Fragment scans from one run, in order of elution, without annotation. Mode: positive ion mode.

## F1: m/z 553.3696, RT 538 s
m/z	norm. int.
174.1247	252
188.0918	280
214.9800	324
298.3550	296
358.3172	269
455.7430	280
550.6219	796
551.4162	527
551.6332	999
551.7921	269

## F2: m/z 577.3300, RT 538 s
m/z	norm. int.
226.9525	438
240.9603	999
242.9584	449
318.8871	355
371.1552	438
409.1454	639
411.1443	615
562.2198	301
574.4020	485
575.4035	958

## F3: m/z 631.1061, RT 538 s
m/z	norm. int.
158.9668	999
159.9786	440
226.9518	661
384.2688	495
551.7973	362
627.7230	417
627.8526	464
628.1181	370
628.9217	409
629.5576	409

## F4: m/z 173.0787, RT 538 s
m/z	norm. int.
108.0078	514
115.0525	388
145.0785	378
146.0813	398
156.0657	504
156.0837	495
157.0892	495
158.0974	621
159.0932	999
160.1077	466

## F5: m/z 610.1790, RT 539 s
m/z	norm. int.
129.9910	583
147.0638	879
226.9530	550
255.2276	670
282.0587	804
299.0553	583
355.0716	684
400.9960	623
401.0023	999
607.3988	603

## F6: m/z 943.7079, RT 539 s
m/z	norm. int.
115.1229	219
158.9621	520
226.9521	384
364.9177	277
607.3503	235
719.4661	272
831.5864	458
832.5922	371
941.7011	223
943.7216	999

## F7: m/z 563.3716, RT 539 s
m/z	norm. int.
158.9645	769
198.0887	180
226.9507	344
268.2239	180
281.3019	234
361.1673	184
361.9961	191
421.2292	176
561.3941	636
563.3796	999

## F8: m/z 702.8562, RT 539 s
m/z	norm. int.
158.9660	460
158.9869	224
183.0678	201
226.9517	999
362.9146	198
362.9396	251
366.9165	205
391.7922	228
430.9121	289
589.3955	304

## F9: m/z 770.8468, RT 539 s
m/z	norm. int.
108.0843	119
158.9637	364
174.9361	138
208.7813	140
213.1580	127
226.9529	999
227.9512	122
253.8765	127
537.3937	130
702.5624	130

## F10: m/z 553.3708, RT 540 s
m/z	norm. int.
174.1262	222
284.2691	227
295.1189	264
298.3492	389
313.1777	407
315.1909	264
550.6267	999
551.3622	370
551.4111	407
551.6259	458

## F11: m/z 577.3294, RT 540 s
m/z	norm. int.
170.9367	256
186.9480	259
222.9498	225
240.9605	999
242.9593	351
244.9660	231
371.1671	240
409.1498	651
410.1571	316
411.1439	480

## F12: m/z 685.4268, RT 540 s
m/z	norm. int.
226.9439	267
260.9368	290
371.1566	250
415.2784	244
504.0179	284
538.4189	244
614.7411	250
683.7618	307
683.9214	250
685.4357	999

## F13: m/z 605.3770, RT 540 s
m/z	norm. int.
158.9669	173
159.1389	111
177.0060	102
226.9540	102
308.9467	124
527.5706	135
537.3939	999
538.3967	540
539.3980	111
603.4370	147

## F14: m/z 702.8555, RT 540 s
m/z	norm. int.
128.9582	180
158.9643	377
207.1396	184
226.9517	999
265.9652	180
306.1335	197
319.1074	217
589.3841	291
591.3701	188
699.4878	192

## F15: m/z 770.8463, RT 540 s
m/z	norm. int.
122.8573	285
158.9657	738
180.9761	333
187.0641	303
226.8660	291
226.9501	999
228.9583	369
311.2177	297
430.9244	309
631.4283	345

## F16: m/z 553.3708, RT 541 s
m/z	norm. int.
118.0609	174
264.1980	197
298.3489	201
313.1823	341
487.2227	205
510.8025	217
550.6305	999
551.3668	697
551.4124	283
551.6241	349

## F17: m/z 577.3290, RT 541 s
m/z	norm. int.
168.9422	514
170.9398	172
222.9521	262
240.9624	999
242.9595	254
409.1477	457
410.1557	277
411.1410	175
575.3722	218
577.3367	198

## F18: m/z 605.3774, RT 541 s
m/z	norm. int.
369.2123	78
537.3967	999
537.4834	81
538.3989	646
538.5729	80
539.3918	122
539.4073	83
540.3962	115
603.4053	115
603.4513	86

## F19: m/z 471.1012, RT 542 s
m/z	norm. int.
116.0504	999
129.9958	248
172.1172	437
172.1547	259
173.1153	259
174.1084	254
184.0148	308
214.1710	308
265.9608	227
469.3721	448

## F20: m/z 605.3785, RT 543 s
m/z	norm. int.
117.8729	49
197.9829	49
270.9862	52
384.3364	49
505.0211	51
537.3951	999
538.4002	382
539.3978	207
540.3918	57
545.3983	57

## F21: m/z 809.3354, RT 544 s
m/z	norm. int.
138.9941	165
158.9653	466
200.9560	259
226.9517	999
227.9561	223
243.9524	168
467.2885	165
537.3985	818
538.3973	330
601.3941	165

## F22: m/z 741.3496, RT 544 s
m/z	norm. int.
145.8893	203
158.9650	999
197.9788	207
226.9529	593
227.1816	262
240.9680	203
537.3906	334
538.3949	300
737.4837	423
739.5396	275

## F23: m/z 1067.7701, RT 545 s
m/z	norm. int.
226.9537	182
263.2044	324
313.1818	397
537.3912	568
551.3498	255
551.4153	630
553.3729	999
554.3690	866
555.3709	278
556.3771	227

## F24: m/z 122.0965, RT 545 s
m/z	norm. int.
106.0650	999
107.0704	342
117.0187	314
120.0806	124
122.0945	419

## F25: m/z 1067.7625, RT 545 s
m/z	norm. int.
226.9527	111
313.1874	222
352.8974	80
537.3956	184
538.4017	184
539.4058	80
551.4080	279
553.3730	999
554.3830	303
555.3693	134

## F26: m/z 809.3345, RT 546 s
m/z	norm. int.
158.9641	999
226.9508	782
295.9545	270
321.7125	203
537.3978	500
537.4625	270
538.4012	287
538.4664	208
539.4003	208
667.4065	225

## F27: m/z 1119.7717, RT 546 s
m/z	norm. int.
522.4371	31
537.3962	999
538.3992	571
539.3997	155

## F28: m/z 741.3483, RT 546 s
m/z	norm. int.
158.9654	999
192.0792	199
242.9647	188
265.9639	199
369.2083	191
411.1406	180
537.3945	306
715.0051	195
738.5114	226
739.4656	172

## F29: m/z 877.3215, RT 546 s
m/z	norm. int.
158.9652	450
159.9676	203
226.9515	999
265.9626	176
358.1674	132
359.1587	137
365.1344	122
367.1805	117
537.3843	496
538.3984	149

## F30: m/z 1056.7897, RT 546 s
m/z	norm. int.
537.3970	879
538.4005	999
539.3984	452
540.3994	151

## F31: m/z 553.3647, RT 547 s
m/z	norm. int.
147.9711	286
247.1769	225
298.3403	267
303.8435	174
313.2023	178
369.1889	183
384.4020	216
550.6290	999
551.3465	399
551.6381	394

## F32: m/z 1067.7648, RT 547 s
m/z	norm. int.
313.1857	152
314.1896	175
363.1601	77
464.2123	93
537.3881	206
551.4057	192
553.3683	999
554.3736	357
555.3657	345
556.3643	77

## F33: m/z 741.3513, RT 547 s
m/z	norm. int.
96.9252	236
158.9663	999
200.9489	266
226.2133	248
226.9517	680
227.1182	242
265.9672	301
537.3842	301
738.5079	266
739.5280	561

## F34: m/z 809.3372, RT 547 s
m/z	norm. int.
115.0676	193
123.1290	147
158.9629	695
191.0268	169
226.9534	999
299.1092	156
535.4084	175
537.3987	599
693.2466	150
787.2576	144

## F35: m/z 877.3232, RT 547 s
m/z	norm. int.
107.0750	180
135.0081	160
158.9644	999
226.9143	204
226.9529	931
311.2955	166
319.2751	187
362.9250	289
365.1243	265
537.3917	238

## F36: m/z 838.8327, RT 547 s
m/z	norm. int.
158.9635	443
175.1470	115
226.9529	999
227.1392	138
253.1389	115
294.9385	123
325.1591	126
362.9384	272
444.7342	138
539.3115	143

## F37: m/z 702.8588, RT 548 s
m/z	norm. int.
106.9494	326
109.1070	253
158.9652	791
226.9536	999
227.9529	270
276.0945	264
298.0190	225
362.9212	253
415.2547	264
645.3737	247

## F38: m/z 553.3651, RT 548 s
m/z	norm. int.
174.1293	879
298.3514	815
313.1854	391
506.3767	423
529.0542	391
533.3569	554
550.6294	999
551.3637	532
551.3998	467
551.6234	760

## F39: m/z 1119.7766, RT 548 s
m/z	norm. int.
440.9861	31
537.3949	999
538.3983	364
539.3939	107
540.4025	58

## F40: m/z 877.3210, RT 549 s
m/z	norm. int.
143.8483	115
158.9176	115
158.9648	417
218.1034	129
226.9539	999
228.9639	117
294.9453	199
537.3992	172
858.9941	113
874.1448	105

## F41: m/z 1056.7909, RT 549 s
m/z	norm. int.
537.3970	905
538.4005	999
539.3989	497
540.4011	131

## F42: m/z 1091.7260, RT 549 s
m/z	norm. int.
240.9601	239
241.9578	52
242.9568	162
409.1454	243
410.1582	79
411.1507	112
577.3355	999
578.3395	209
579.3315	303
580.3317	195

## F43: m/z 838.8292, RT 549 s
m/z	norm. int.
144.1444	215
226.9520	999
240.9678	208
252.8775	192
287.1125	184
362.6637	204
362.9266	603
430.9162	313
538.4065	219
768.6677	196

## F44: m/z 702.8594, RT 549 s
m/z	norm. int.
158.9638	999
226.9541	851
295.0786	222
295.9374	185
362.9272	171
439.1448	194
500.8830	180
670.3928	227
670.8817	361
699.7446	185

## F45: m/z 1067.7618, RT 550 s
m/z	norm. int.
263.2005	43
313.1827	190
314.1862	46
537.3945	101
551.4082	98
552.4084	43
553.3740	999
554.3705	352
555.3675	199
556.3783	60

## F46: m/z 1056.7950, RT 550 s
m/z	norm. int.
537.3972	880
538.4006	999
539.4003	463
540.4003	136
541.4016	42

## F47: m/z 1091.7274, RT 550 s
m/z	norm. int.
168.9371	73
240.9576	236
242.9564	113
409.1500	409
410.1544	99
411.1492	244
577.3389	999
578.3440	311
579.3352	653
580.3367	194

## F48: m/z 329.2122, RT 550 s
m/z	norm. int.
137.9637	308
138.9379	282
140.9860	282
142.9999	441
146.9457	308
155.0113	266
162.9363	999
180.9458	670
182.9416	436
316.1999	271

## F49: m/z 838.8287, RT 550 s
m/z	norm. int.
111.9382	329
164.9640	289
216.9296	276
226.9523	999
269.0861	348
308.2800	329
321.1797	440
351.1140	434
430.9147	526
537.4008	276

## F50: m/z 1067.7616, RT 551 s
m/z	norm. int.
313.1825	169
314.1801	59
538.3947	35
551.4067	32
552.4214	41
553.3737	999
554.3766	324
555.3682	179
556.3776	60
557.3853	32

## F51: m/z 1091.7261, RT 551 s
m/z	norm. int.
240.9604	285
242.9555	141
409.1506	310
410.1488	166
411.1448	170
412.1466	105
577.3356	999
578.3434	442
579.3356	523
580.3365	177

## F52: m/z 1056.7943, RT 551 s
m/z	norm. int.
537.3979	856
538.4014	999
539.3996	457
540.4009	132
541.4010	30

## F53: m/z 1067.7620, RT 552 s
m/z	norm. int.
313.1812	310
314.1865	47
537.3910	56
538.3958	46
551.4087	67
553.3750	999
554.3797	370
555.3768	222

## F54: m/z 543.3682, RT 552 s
m/z	norm. int.
162.9376	853
178.9286	661
180.9497	630
190.9433	692
192.9281	645
208.9793	676
218.9964	645
331.1129	968
540.3967	807
541.3997	999

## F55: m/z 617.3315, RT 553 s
m/z	norm. int.
162.9349	265
216.9889	341
240.9619	999
242.9558	403
245.0169	285
329.1086	269
409.1443	470
410.1529	289
577.3414	247
579.3308	249

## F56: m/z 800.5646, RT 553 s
m/z	norm. int.
511.1369	492
543.3737	999
543.8827	804
544.3796	526
544.8713	409
545.8578	497
749.3631	858
749.4377	424
750.3662	468
751.3454	409

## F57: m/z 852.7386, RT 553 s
m/z	norm. int.
143.0164	999
161.0297	292
162.0321	285
226.9580	304
329.2186	335
337.1059	329
460.7927	348
537.3970	316
749.3615	279
810.6090	285

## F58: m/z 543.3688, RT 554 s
m/z	norm. int.
162.9351	695
164.9334	578
202.9647	546
216.9846	999
219.0002	578
220.9739	554
233.0137	632
329.1096	898
331.0986	539
540.3854	788

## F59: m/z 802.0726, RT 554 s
m/z	norm. int.
180.9464	515
231.0024	650
459.2804	668
459.7701	619
543.3693	723
543.8747	686
544.3811	882
677.3337	846
749.3602	999
751.3699	600

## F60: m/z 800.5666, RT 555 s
m/z	norm. int.
227.9198	648
234.9600	801
331.1076	790
511.1631	648
543.3763	845
543.8644	999
587.4477	680
677.3831	659
678.3403	823
751.3481	692

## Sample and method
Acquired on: maXis
Run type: standard
Material: natural product library compound MLS000697739
Method: Bruker maXis qTOF, positive ESI, C18 reversed phase LC-MS/MS
Study: NIH Natural Products Library
